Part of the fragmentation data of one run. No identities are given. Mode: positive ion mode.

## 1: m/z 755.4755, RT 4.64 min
161.119:24 277.164:26 288.685:33 366.281:30 389.141:28 484.140:24 484.806:26 530.270:24 562.451:26 572.411:26 588.079:36 632.907:26 752.517:48 755.475:999

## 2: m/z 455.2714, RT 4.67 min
87.062:70 89.059:116 103.076:161 117.092:158 131.108:91 133.097:70 165.112:77 177.108:110 271.164:76 310.163:71 397.897:74 405.190:90 453.287:92 455.267:999

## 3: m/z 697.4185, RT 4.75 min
103.076:154 117.091:106 133.089:102 147.101:243 177.112:83 189.156:43 242.162:40 265.168:46 297.195:57 526.921:43 694.426:40 694.935:200 695.436:127 697.415:999

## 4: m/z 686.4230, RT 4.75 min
89.061:229 103.076:999 117.091:259 129.091:333 147.100:295 151.083:145 161.116:356 180.103:137 191.128:228 339.244:193 472.064:131 472.802:131 683.899:135 684.378:132

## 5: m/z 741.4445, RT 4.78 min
89.057:361 103.072:302 147.102:345 220.157:215 281.172:203 283.174:180 327.195:197 378.230:219 418.217:314 549.807:211 559.445:207 587.362:236 738.977:349 741.444:999

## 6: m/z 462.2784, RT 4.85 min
103.076:393 117.090:114 133.082:104 147.099:169 227.126:76 271.149:102 294.247:109 419.037:74 424.082:78 459.268:237 459.774:114 459.814:138 460.271:135 462.278:999

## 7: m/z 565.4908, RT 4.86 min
103.075:180 117.090:119 133.088:64 147.103:171 177.111:60 191.128:101 246.152:47 294.242:999 295.245:157 296.248:46 543.289:42 563.340:53 563.379:52 565.491:904

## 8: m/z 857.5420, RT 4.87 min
147.096:9 221.130:14 294.233:16 308.893:8 446.274:11 458.835:9 547.098:9 547.784:12 595.368:9 656.712:9 660.906:8 666.731:8 853.602:20 857.545:999

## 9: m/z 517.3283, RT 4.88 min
87.082:103 103.076:999 117.090:286 133.085:558 147.101:529 161.118:384 177.112:437 178.119:106 187.112:112 191.128:404 199.091:150 202.114:108 498.488:151 515.275:182

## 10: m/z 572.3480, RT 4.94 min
89.059:136 102.065:117 103.076:325 117.090:389 129.095:163 133.083:242 147.102:140 161.118:240 177.112:220 233.064:135 319.191:118 569.865:141 570.359:295 572.349:999

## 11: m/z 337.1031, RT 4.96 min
133.020:110 237.877:139 239.068:130 252.851:105 267.136:33 275.084:47 296.878:135 318.870:106 327.885:167 329.893:94 334.283:87 334.889:112 337.106:999

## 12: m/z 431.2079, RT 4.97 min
86.029:712 133.064:999 159.073:754 164.113:803 177.117:729 199.105:827 304.838:704 315.853:803 368.220:737 373.194:721 398.214:811 418.431:762 424.727:671 429.257:770

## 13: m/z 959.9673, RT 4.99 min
411.232:136 441.323:88 459.763:116 492.814:88 527.878:107 536.768:130 550.400:114 681.706:134 736.927:97 807.389:96 832.180:98 853.312:124 880.946:142 959.965:999

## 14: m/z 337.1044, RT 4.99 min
147.115:231 205.197:239 245.071:197 277.223:189 283.141:247 288.900:258 297.150:355 303.232:237 310.910:216 329.887:221 335.171:205 335.211:250 335.290:292 337.102:999

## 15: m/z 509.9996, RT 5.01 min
147.100:326 152.983:447 160.113:313 204.135:316 234.070:293 247.154:417 249.166:303 372.859:293 388.719:286 434.823:424 455.129:330 461.264:303 498.492:999 507.497:693

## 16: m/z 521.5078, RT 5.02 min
103.076:787 133.085:724 191.131:279 242.116:242 247.940:222 323.381:271 405.924:210 418.210:224 498.488:372 507.501:999 507.987:271 509.506:230 510.498:238 516.509:297

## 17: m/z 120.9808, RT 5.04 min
84.959:999 120.981:672

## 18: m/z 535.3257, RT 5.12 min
89.061:41 103.075:136 117.091:51 129.088:44 133.082:42 158.091:29 159.067:58 161.111:50 177.118:53 202.118:31 231.144:38 532.835:116 533.344:58 535.325:999

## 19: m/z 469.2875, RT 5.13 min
89.062:94 103.076:181 117.091:143 133.086:52 147.103:63 177.112:70 187.112:54 191.126:118 282.175:47 387.239:48 391.946:55 466.767:106 467.276:95 469.285:999

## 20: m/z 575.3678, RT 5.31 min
89.058:356 103.075:999 117.091:674 131.108:187 133.085:353 147.102:711 158.096:202 161.117:365 175.133:228 177.110:420 191.132:344 233.145:194 343.220:182 573.306:264

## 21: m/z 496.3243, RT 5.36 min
89.060:205 103.076:999 117.091:657 131.107:343 133.087:380 147.101:430 161.117:357 175.130:229 191.134:254 223.147:173 235.155:299 249.163:265 333.189:194 436.174:166

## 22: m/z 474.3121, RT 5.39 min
87.081:168 89.057:621 103.074:999 117.093:500 133.085:472 143.107:463 147.102:407 161.119:261 177.113:142 189.121:160 341.219:230 419.242:152 431.265:198 436.255:142

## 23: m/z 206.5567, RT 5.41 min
98.976:84 105.034:999 106.036:78 109.099:80 136.125:109 160.988:157 177.021:61 178.995:62 187.796:110 189.048:80 195.046:105 197.013:181 204.045:79 204.075:105

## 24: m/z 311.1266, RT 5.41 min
110.069:46 127.109:57 142.940:159 143.090:41 229.071:51 233.175:45 239.150:48 254.777:41 259.117:45 268.260:218 295.198:60 309.125:54 309.195:64 311.128:999

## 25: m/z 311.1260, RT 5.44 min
113.135:114 125.088:113 141.162:105 142.943:277 227.065:64 227.129:60 235.171:68 247.161:68 253.230:100 262.138:100 268.133:68 268.262:200 293.218:192 311.124:999

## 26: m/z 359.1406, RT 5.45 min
132.101:418 172.941:184 173.934:131 190.959:406 240.931:118 255.202:169 255.233:855 330.812:125 341.129:999 341.248:135 343.128:130 344.879:203 357.196:242 359.137:569

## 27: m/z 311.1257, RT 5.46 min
86.095:190 134.108:163 149.062:154 154.020:156 187.152:256 219.109:231 227.085:233 245.066:215 252.055:179 265.139:163 268.153:222 277.987:238 295.222:222 311.127:999

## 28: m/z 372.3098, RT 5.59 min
95.082:91 131.074:138 160.070:91 183.138:113 213.118:142 242.047:92 269.273:94 271.078:91 287.837:142 288.144:124 313.239:171 343.011:130 359.693:111 372.312:999

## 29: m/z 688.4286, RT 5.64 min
89.062:27 103.075:130 117.092:139 133.086:34 147.101:36 161.117:38 176.123:31 191.123:35 205.149:33 219.139:27 450.871:37 685.939:139 686.454:87 688.425:999

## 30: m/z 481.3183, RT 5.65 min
87.079:380 103.076:738 117.092:999 118.097:259 131.104:259 147.105:272 216.132:229 245.160:239 308.915:283 325.219:229 417.245:227 423.116:227 449.284:250 479.281:747

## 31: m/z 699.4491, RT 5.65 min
103.076:999 117.090:428 131.101:273 147.098:445 177.120:315 219.157:262 221.136:271 236.154:295 263.187:243 315.180:304 444.783:243 666.918:291 681.396:276 697.903:302

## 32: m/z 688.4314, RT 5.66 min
89.062:94 103.074:149 117.090:82 133.090:62 162.124:52 191.124:87 205.146:58 253.156:48 340.213:54 518.276:51 685.417:141 685.952:149 686.443:281 688.427:999

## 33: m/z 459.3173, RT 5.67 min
101.061:114 103.077:332 117.091:320 127.087:121 138.135:144 146.082:116 191.131:197 235.161:147 282.282:999 283.285:261 299.900:128 340.274:173 441.175:117 457.518:134

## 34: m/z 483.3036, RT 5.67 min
87.085:116 88.073:121 189.147:113 205.075:121 269.161:124 280.921:128 320.931:128 382.227:109 391.247:131 401.137:140 428.836:119 438.493:122 481.288:252 483.303:999

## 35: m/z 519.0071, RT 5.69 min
102.068:181 177.114:203 184.074:719 225.938:216 325.163:199 361.774:181 363.335:203 406.268:198 438.824:188 498.495:486 507.500:999 507.998:199 508.838:229 517.388:327

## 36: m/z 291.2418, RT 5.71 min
93.071:223 95.084:282 149.131:331 179.068:215 184.940:250 216.990:299 222.940:201 228.893:247 231.214:204 234.123:285 235.176:312 249.240:261 261.020:244 291.240:999

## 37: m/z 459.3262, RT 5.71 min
87.080:56 103.075:79 117.091:74 178.118:72 236.148:59 251.014:64 282.280:103 283.282:81 307.197:54 317.174:58 387.989:61 433.342:66 457.286:75 459.326:999

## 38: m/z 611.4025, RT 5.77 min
103.074:406 117.092:999 133.091:418 142.941:253 151.098:248 161.115:262 177.110:274 199.123:288 221.148:250 458.811:248 470.893:288 502.565:369 580.355:260 586.646:272

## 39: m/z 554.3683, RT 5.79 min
89.060:505 103.077:999 105.039:256 117.090:697 133.088:547 145.122:251 147.103:309 161.116:652 317.184:313 357.206:264 407.962:243 435.258:241 449.278:241 554.365:511

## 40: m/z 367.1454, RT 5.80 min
225.154:97 243.168:193 259.159:122 261.172:152 269.179:104 287.193:299 305.199:196 309.182:67 345.167:56 347.203:81 349.133:77 349.158:72 365.140:69 367.146:999

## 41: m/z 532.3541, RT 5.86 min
87.044:822 103.076:999 117.094:628 131.107:653 147.102:931 155.114:506 191.124:443 325.107:447 325.710:472 389.266:594 404.488:518 507.498:518 529.352:506 530.654:451

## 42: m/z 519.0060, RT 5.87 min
89.063:178 160.106:86 239.152:85 309.198:101 344.415:84 371.155:100 382.223:80 404.476:83 425.305:93 454.791:82 498.510:90 507.492:160 516.505:158 517.332:999

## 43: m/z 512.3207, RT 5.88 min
103.075:129 117.095:148 131.109:134 133.108:109 147.099:78 177.116:94 216.138:98 357.228:83 387.247:79 449.095:109 498.492:246 499.176:95 507.491:212 512.319:999

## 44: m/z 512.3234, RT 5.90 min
103.074:176 117.090:221 179.123:177 228.912:140 248.874:187 263.088:136 263.184:119 272.166:146 389.735:124 416.764:134 446.290:119 465.300:124 507.504:195 512.330:999

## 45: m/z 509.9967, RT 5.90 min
103.076:223 133.089:159 173.093:159 189.171:154 223.148:180 278.223:172 297.335:151 315.387:203 319.966:191 335.186:264 353.202:264 371.210:165 424.477:157 507.503:999

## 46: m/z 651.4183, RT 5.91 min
103.075:335 133.084:62 147.108:91 177.111:63 233.164:66 295.218:63 344.828:63 401.145:61 474.183:59 476.311:58 648.403:61 648.937:359 649.426:168 651.410:999

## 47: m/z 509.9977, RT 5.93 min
133.109:249 233.118:305 247.934:236 296.188:265 313.205:244 396.797:238 449.190:281 458.091:319 471.809:252 497.317:254 498.480:324 498.984:442 502.005:305 507.498:999

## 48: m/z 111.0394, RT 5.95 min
87.005:999 89.002:809 97.027:149 99.017:702

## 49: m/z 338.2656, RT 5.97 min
231.171:25 261.174:58 266.163:51 275.196:37 290.049:89 295.933:58 299.145:34 308.895:67 319.889:41 320.176:23 321.181:65 331.223:62 336.218:80 338.263:999

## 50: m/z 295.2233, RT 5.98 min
89.058:43 109.100:61 133.063:44 137.103:48 219.207:49 225.067:39 238.079:46 238.136:35 255.233:41 273.137:74 277.217:41 278.994:42 293.210:119 295.222:999

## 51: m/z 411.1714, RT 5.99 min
225.151:95 243.162:204 259.156:73 261.174:102 269.182:55 287.189:208 305.196:78 306.222:56 313.206:131 331.216:366 332.210:101 349.222:79 393.157:285 411.171:999

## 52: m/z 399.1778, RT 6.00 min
85.029:38 142.939:42 192.088:39 215.161:45 261.175:39 297.301:51 335.190:46 339.177:45 355.161:37 357.268:49 371.226:37 371.310:37 391.891:44 399.177:999

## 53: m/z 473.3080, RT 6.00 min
111.000:77 217.077:77 281.899:86 297.260:77 335.182:65 360.168:69 361.185:87 404.051:99 429.177:114 431.293:69 436.842:87 469.266:72 471.324:98 473.309:999

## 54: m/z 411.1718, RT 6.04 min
98.980:137 153.024:128 225.146:138 241.145:204 243.164:257 244.162:162 259.164:195 287.193:336 305.202:297 331.218:551 347.195:171 349.222:144 393.155:298 411.171:999

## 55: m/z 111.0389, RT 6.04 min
87.005:501 90.528:911 98.569:400 99.013:585 99.529:123 107.517:325 108.535:999

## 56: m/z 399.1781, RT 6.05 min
227.125:79 241.088:103 253.147:80 255.119:62 275.192:179 299.134:64 301.202:70 329.205:70 356.992:90 366.178:148 368.889:125 369.195:66 378.071:115 399.177:999

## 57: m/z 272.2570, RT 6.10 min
157.116:267 163.164:316 171.061:173 219.210:138 237.216:203 253.214:240 254.225:230 255.124:186 255.232:267 270.065:224 270.314:189 272.255:999

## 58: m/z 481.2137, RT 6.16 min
243.170:45 251.079:33 261.173:77 279.185:51 287.188:105 305.210:48 331.211:112 357.240:38 375.239:105 376.240:44 399.276:31 401.260:120 419.270:181 481.214:999

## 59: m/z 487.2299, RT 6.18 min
142.940:22 343.153:12 367.276:19 383.273:22 407.267:15 419.093:12 419.161:12 427.257:16 451.253:13 462.300:17 485.213:25 485.267:13 485.315:27 487.231:999

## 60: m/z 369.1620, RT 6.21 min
109.103:136 136.921:265 172.944:197 190.955:328 208.962:318 251.171:136 309.147:128 315.263:153 335.236:160 351.155:192 367.149:142 367.237:144 367.271:136 369.166:999

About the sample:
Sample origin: Homo sapiens
MS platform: maXis
Run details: method: C18 reverse phase, ESI positive, maXis; extract: ethanol-water 1:1; clinical group: healthy; material: facial skin swab
Study: Shiseido skin samples
Keywords: skin, beauty products
MassIVE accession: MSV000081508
